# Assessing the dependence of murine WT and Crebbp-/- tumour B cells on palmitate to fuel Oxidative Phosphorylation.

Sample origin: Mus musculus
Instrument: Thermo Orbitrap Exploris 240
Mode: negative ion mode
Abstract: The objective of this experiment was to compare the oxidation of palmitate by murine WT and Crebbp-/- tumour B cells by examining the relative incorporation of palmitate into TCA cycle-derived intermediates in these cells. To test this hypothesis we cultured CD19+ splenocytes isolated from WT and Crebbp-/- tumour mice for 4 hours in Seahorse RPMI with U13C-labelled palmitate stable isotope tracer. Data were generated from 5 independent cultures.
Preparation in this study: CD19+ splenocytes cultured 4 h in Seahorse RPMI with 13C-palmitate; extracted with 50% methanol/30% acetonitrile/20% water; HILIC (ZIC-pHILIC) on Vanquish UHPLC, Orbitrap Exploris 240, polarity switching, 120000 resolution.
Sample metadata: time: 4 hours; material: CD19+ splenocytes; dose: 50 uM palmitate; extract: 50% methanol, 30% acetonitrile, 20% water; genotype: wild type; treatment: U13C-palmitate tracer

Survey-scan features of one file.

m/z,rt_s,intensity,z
324.094,482,9.7e4,-
344.023,482,6.7e4,-
344.032,482,5.6e4,-
488.027,482,5.3e4,-
312.972,482,4.7e4,-
410.050,482,4.6e4,-
824.248,482,4.1e4,-
750.234,482,4.0e4,-
412.074,482,3.3e4,-
311.093,483,3.5e5,-
517.164,483,3.1e5,1
539.146,483,2.3e5,1
309.087,483,2.0e5,-
613.160,483,1.7e5,1
635.143,483,1.4e5,1
310.090,483,1.3e5,-
307.074,483,1.1e5,-
99.045,483,8.6e4,-
76.520,483,4.4e4,-
94.993,483,4.2e4,-
172.000,483,3.6e4,-
653.140,483,3.4e4,-
321.087,484,2.1e5,-
304.061,484,1.4e5,-
173.046,484,1.3e5,-
657.125,484,5.2e4,-
846.230,484,3.7e4,-
78.919,485,3.8e4,-
147.030,486,5.2e5,-
151.063,486,3.9e5,-
103.999,486,3.2e5,-
305.045,486,1.1e5,-
499.100,486,5.9e4,-
324.025,486,5.4e4,-
491.077,486,3.8e4,-
357.071,486,3.8e4,-
165.019,487,6.9e5,-
320.011,487,3.1e5,1
497.093,487,1.1e5,1
172.041,487,8.2e4,-
477.118,487,6.0e4,-
590.203,487,4.1e4,-
313.004,487,4.1e4,-
382.126,487,3.8e4,-
708.182,487,3.4e4,-
475.111,488,1.1e5,1
146.042,488,8.7e4,-
478.122,488,4.1e4,-
286.010,488,4.1e4,-
500.104,488,3.9e4,-
186.026,488,3.5e4,-
396.166,488,3.4e4,-
322.018,488,1.4e5,-
165.058,488,1.2e5,-
327.997,488,4.7e4,-
372.971,488,4.6e4,-
171.038,489,1.1e5,-
341.076,489,1.0e5,-
166.023,489,8.0e4,-
568.222,489,7.9e4,-
390.981,489,6.8e4,-
334.056,489,5.5e4,-
188.056,489,5.2e4,-
551.161,489,4.9e4,-
191.056,489,4.5e4,-
570.228,489,4.3e4,-
326.125,489,4.3e4,-
297.113,489,3.6e4,-
508.105,489,3.5e4,-
216.088,489,3.5e4,-
335.068,489,3.4e4,-
194.119,489,3.4e4,-
532.189,489,3.3e4,-
294.993,489,3.2e4,-
147.030,490,5.2e5,-
102.056,490,4.1e5,-
359.140,490,3.1e5,-
110.985,490,1.4e5,-
528.175,490,1.3e5,-
104.063,490,9.1e4,-
529.179,490,8.8e4,-
550.157,490,6.5e4,-
188.963,490,5.6e4,-
531.186,490,5.1e4,-
333.062,490,4.6e4,-
132.049,490,4.5e4,-
332.049,490,4.2e4,-
343.083,490,4.0e4,-
201.040,490,3.8e4,-
342.998,490,3.7e4,-
252.026,490,3.4e4,-
317.088,491,7.0e5,-
151.063,491,6.6e5,-
128.035,491,4.7e5,-
319.094,491,3.9e5,-
74.025,491,3.6e5,-
104.035,491,2.1e5,-
360.144,491,1.6e5,-
338.066,491,1.5e5,-
526.169,491,1.4e5,1
321.101,491,1.3e5,-
184.974,491,1.3e5,-
103.059,491,1.2e5,-
185.977,491,1.2e5,-
331.046,491,8.4e4,-
322.073,491,7.5e4,-
189.040,491,6.6e4,-
266.005,491,6.2e4,-
184.002,491,5.6e4,-
265.148,491,5.6e4,-
280.020,491,5.5e4,-
293.099,491,5.0e4,-
297.153,491,3.9e4,-
271.995,491,3.2e4,-
168.028,492,5.2e5,-
318.091,492,4.9e5,-
316.084,492,3.7e5,-
343.995,492,2.9e5,-
139.007,492,2.8e5,-
320.098,492,2.8e5,-
337.063,492,1.9e5,-
339.069,492,1.8e5,-
130.042,492,1.5e5,-
361.147,492,1.3e5,1
340.073,492,1.2e5,-
129.039,492,9.2e4,-
322.104,492,8.9e4,1
333.053,492,8.2e4,-
530.182,492,7.8e4,-
204.051,492,7.2e4,-
342.079,492,7.1e4,-
250.020,492,6.3e4,-
192.023,492,6.0e4,-
425.136,492,5.7e4,-
105.066,492,5.5e4,-
266.940,492,4.9e4,-
461.160,492,4.8e4,-
295.106,492,4.6e4,-
552.164,492,4.4e4,-
331.055,492,4.3e4,-
549.154,492,4.3e4,-
335.060,492,4.2e4,-
361.051,492,4.2e4,-
488.129,492,3.8e4,-
214.049,493,5.4e5,1
116.929,493,3.4e5,-
170.035,493,2.2e5,-
273.883,493,1.5e5,-
399.995,493,5.9e4,-
383.084,493,5.5e4,-
261.073,493,4.7e4,-
121.041,493,4.4e4,-
336.063,493,3.9e4,-
359.045,493,3.7e4,-
355.035,493,3.6e4,-
272.883,494,6.7e5,-
195.906,494,4.6e5,1
245.971,494,4.0e5,-
183.971,494,3.3e5,-
192.911,494,1.6e5,-
247.978,494,1.5e5,-
201.981,494,1.4e5,-
397.988,494,1.3e5,-
350.860,494,1.3e5,-
169.031,494,1.2e5,-
109.041,494,8.4e4,-
548.151,494,6.9e4,-
353.028,494,3.4e4,-
379.116,495,1.3e5,1
202.003,495,8.1e4,-
381.122,495,6.5e4,-
323.022,495,6.2e4,-
569.225,495,4.2e4,-
209.030,496,2.1e5,-
267.072,496,1.2e5,-
208.020,496,1.0e5,-
307.115,496,7.6e4,-
210.027,496,4.3e4,-
328.925,496,3.2e4,-
357.071,497,4.1e4,-
208.935,497,3.6e4,-
406.902,497,3.4e4,-
122.968,497,3.3e4,-
172.958,498,4.8e5,-
154.947,498,8.6e4,-
329.030,498,7.5e4,-
351.094,498,7.4e4,-
329.112,498,5.8e4,-
250.037,498,4.7e4,-
174.955,498,3.6e4,-
306.081,498,3.4e4,-
272.019,498,3.4e4,-
206.047,499,1.4e5,-
301.065,499,8.8e4,-
302.069,499,5.7e4,-
180.952,499,4.4e4,-
349.120,500,1.2e5,-
90.047,500,9.3e4,-
303.072,500,7.5e4,-
304.075,500,5.9e4,-
